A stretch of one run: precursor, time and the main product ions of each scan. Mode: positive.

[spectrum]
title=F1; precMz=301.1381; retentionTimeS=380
mz, Relative intensity
111.0785, 461
257.0792, 999

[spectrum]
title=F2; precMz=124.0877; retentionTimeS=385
mz, Relative intensity
123.0841, 86
124.0852, 999

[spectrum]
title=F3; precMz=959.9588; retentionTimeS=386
mz, Relative intensity
248.9077, 355
298.8233, 733
338.7965, 910
385.0256, 622
428.7866, 999
460.7535, 777
661.1931, 932
782.9540, 266
790.9991, 733
837.0840, 266
838.7401, 511
870.8113, 977
900.9901, 333
957.1025, 488

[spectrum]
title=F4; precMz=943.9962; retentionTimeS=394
mz, Relative intensity
272.9941, 127
278.8903, 46
293.0247, 107
311.1267, 74
364.8737, 54
376.9401, 84
486.7713, 92
512.6705, 64
636.7702, 163
941.0779, 82
943.9852, 999

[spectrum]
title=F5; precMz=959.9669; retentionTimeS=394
mz, Relative intensity
212.9989, 161
213.0370, 50
268.9733, 99
356.1941, 82
479.1183, 53
579.3438, 73
619.9792, 114
844.7338, 99
957.9850, 114
959.9724, 999

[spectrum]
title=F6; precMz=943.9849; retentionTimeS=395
mz, Relative intensity
95.0882, 168
363.0930, 26
429.2652, 76
455.1105, 70
461.0092, 96
582.9013, 91
607.7111, 30
615.2347, 85
633.3304, 44
771.2141, 50
812.7981, 35
817.7695, 41
825.2420, 54
850.9316, 67
943.9787, 999

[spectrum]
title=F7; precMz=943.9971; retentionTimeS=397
mz, Relative intensity
159.0541, 68
207.0294, 85
233.1728, 96
236.1004, 114
326.8907, 81
397.9996, 66
701.3211, 87
878.7216, 87
898.1115, 37
902.9630, 48
907.0833, 42
941.4988, 48
943.9882, 999

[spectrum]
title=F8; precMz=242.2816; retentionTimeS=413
mz, Relative intensity
123.1152, 218
242.2825, 999

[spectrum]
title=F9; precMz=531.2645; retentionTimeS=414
mz, Relative intensity
95.0806, 158
168.0636, 123
224.9059, 84
266.8577, 101
444.3883, 76
488.3078, 79
490.3098, 121
507.0017, 89
515.2303, 91
531.2605, 999

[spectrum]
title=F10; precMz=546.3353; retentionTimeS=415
mz, Relative intensity
263.0531, 234
319.1056, 126
320.1068, 88
375.1673, 418
376.1692, 193
431.1076, 99
431.2458, 281
432.1836, 108
432.2437, 72
479.2603, 101
487.2936, 999
488.2785, 25
488.3146, 119
488.3340, 121
498.9597, 92
499.9459, 85
509.2864, 74

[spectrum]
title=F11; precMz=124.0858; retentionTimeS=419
mz, Relative intensity
101.9325, 120
107.0612, 89
124.0860, 999

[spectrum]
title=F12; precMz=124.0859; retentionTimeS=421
mz, Relative intensity
124.0347, 190
124.0859, 999
124.5063, 52

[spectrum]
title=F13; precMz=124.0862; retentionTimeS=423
mz, Relative intensity
124.0858, 999

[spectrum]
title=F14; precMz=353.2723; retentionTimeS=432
mz, Relative intensity
132.1035, 442
296.2819, 473
318.1302, 137
331.3131, 999
351.2411, 320
351.2987, 274

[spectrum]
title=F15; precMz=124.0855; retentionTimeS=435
mz, Relative intensity
124.0868, 999

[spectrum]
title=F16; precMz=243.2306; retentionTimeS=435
mz, Relative intensity
111.0809, 211
171.1389, 288
187.1779, 111
226.1152, 54
243.2342, 999

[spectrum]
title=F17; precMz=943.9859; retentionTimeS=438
mz, Relative intensity
222.8871, 164
364.9997, 114
437.1924, 111
507.7197, 111
521.6906, 53
531.9199, 217
613.1871, 161
676.7617, 167
732.0246, 161
739.5411, 129
827.4803, 82
835.8322, 103
884.7914, 146
900.9816, 32
941.0996, 50
943.9796, 999

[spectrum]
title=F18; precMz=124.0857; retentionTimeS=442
mz, Relative intensity
123.9095, 115
124.0841, 999
124.5511, 49

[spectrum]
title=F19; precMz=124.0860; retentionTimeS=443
mz, Relative intensity
123.0778, 64
123.0948, 113
124.0848, 999

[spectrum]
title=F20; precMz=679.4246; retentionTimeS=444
mz, Relative intensity
184.0772, 69
310.1957, 51
325.1857, 62
327.0111, 72
564.1653, 51
611.8464, 16
661.3463, 35
677.4040, 21
679.4169, 999

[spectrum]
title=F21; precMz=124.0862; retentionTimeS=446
mz, Relative intensity
124.0866, 999

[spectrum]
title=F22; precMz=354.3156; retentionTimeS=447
mz, Relative intensity
79.0219, 302
102.0553, 172
131.0843, 90
147.0844, 313
171.1402, 133
200.9558, 215
216.9187, 133
226.9590, 118
230.1400, 411
313.2701, 396
314.0574, 129
331.3052, 831
332.3206, 161
333.2949, 149
354.3172, 999

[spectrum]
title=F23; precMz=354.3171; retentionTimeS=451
mz, Relative intensity
95.0158, 340
117.0674, 248
127.1449, 239
313.2949, 248
331.3031, 999
332.3120, 115
349.2946, 49
350.3396, 234
354.3213, 292

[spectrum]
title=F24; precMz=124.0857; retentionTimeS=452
mz, Relative intensity
123.0902, 258
124.0391, 61
124.0850, 999

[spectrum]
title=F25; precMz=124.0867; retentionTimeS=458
mz, Relative intensity
97.0270, 129
124.0848, 999

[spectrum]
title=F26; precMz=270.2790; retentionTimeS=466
mz, Relative intensity
211.1427, 100
270.2798, 999

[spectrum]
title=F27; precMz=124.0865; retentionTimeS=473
mz, Relative intensity
107.0671, 98
124.0870, 999

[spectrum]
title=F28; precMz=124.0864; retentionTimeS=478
mz, Relative intensity
123.0763, 103
124.0471, 77
124.0861, 999
124.1734, 27

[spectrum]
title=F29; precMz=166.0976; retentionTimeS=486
mz, Relative intensity
124.0878, 200
166.0967, 999

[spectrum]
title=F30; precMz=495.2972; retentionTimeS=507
mz, Relative intensity
352.7927, 103
495.3005, 999

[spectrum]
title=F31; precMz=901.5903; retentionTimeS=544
mz, Relative intensity
203.0557, 30
301.0929, 28
305.0961, 42
305.1543, 20
327.2833, 46
329.2282, 13
341.1187, 36
347.0992, 45
401.2578, 25
405.1405, 39
577.4630, 24
594.9913, 38
631.3171, 80
633.5409, 27
645.2897, 25
645.3502, 77
646.3444, 58
650.6974, 9
651.2708, 28
651.5724, 12
659.3588, 101
659.5065, 35
660.3706, 12
661.3716, 25
674.4248, 35
696.7927, 24
735.5384, 24
737.5539, 44
871.2877, 12
899.0164, 33
899.9244, 14
901.5873, 999

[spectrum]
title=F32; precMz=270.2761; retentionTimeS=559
mz, Relative intensity
270.2753, 999
270.5154, 53

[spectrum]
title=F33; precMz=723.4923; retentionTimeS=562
mz, Relative intensity
157.1241, 79
169.0827, 77
251.0472, 184
251.0801, 60
277.1050, 68
318.9707, 71
319.2067, 63
327.0789, 360
354.9546, 111
383.1361, 252
384.1344, 66
437.0934, 63
439.1942, 272
440.2138, 127
457.1240, 108
495.2097, 77
495.2606, 408
495.3227, 71
496.2646, 245
551.3320, 479
551.5080, 110
552.3294, 227
552.5053, 80
607.3943, 176
608.3810, 210
609.4036, 125
663.4571, 999
664.4561, 503
665.4578, 193
683.4860, 76
685.4351, 476
686.2933, 65
686.4448, 207
696.8284, 79
720.5024, 96
720.6339, 88

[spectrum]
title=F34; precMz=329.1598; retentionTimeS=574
mz, Relative intensity
98.9836, 196
293.1614, 109
307.9634, 121
327.1381, 51
327.1669, 109
329.1581, 999

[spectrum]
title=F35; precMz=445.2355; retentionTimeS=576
mz, Relative intensity
193.0958, 71
365.2994, 124
404.1529, 202
443.1376, 114
445.2397, 999

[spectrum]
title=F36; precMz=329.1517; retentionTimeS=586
mz, Relative intensity
162.9052, 114
207.1177, 150
253.9067, 55
312.9749, 61
327.1779, 97
329.1559, 999

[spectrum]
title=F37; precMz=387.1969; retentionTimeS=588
mz, Relative intensity
157.0807, 596
199.9868, 537
205.0461, 805
221.0770, 567
256.1429, 969
304.3057, 522
327.0613, 671
329.1306, 582
340.3457, 194
341.2073, 612
369.1552, 805
385.2455, 999

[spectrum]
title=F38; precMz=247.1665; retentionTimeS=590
mz, Relative intensity
124.0667, 190
124.0868, 999
125.0794, 139
234.0847, 125

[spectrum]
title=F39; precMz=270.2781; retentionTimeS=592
mz, Relative intensity
130.2110, 35
184.8891, 159
270.2808, 999

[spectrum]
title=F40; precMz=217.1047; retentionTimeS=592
mz, Relative intensity
217.0696, 188
217.1034, 999

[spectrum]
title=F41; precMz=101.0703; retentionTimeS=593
mz, Relative intensity
100.1130, 143
101.0698, 999

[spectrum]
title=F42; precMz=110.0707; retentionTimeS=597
mz, Relative intensity
88.0027, 317
99.0148, 249
110.0686, 999

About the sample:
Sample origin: Staphylococcus aureus
MS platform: maXis
Preparation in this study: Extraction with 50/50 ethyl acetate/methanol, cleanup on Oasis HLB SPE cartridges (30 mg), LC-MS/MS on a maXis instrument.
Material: bacterial isolate extract
Extract: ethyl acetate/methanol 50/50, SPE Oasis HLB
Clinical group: atopic dermatitis
Dataset: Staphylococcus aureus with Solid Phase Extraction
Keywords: metabolomics, LC-MS
MassIVE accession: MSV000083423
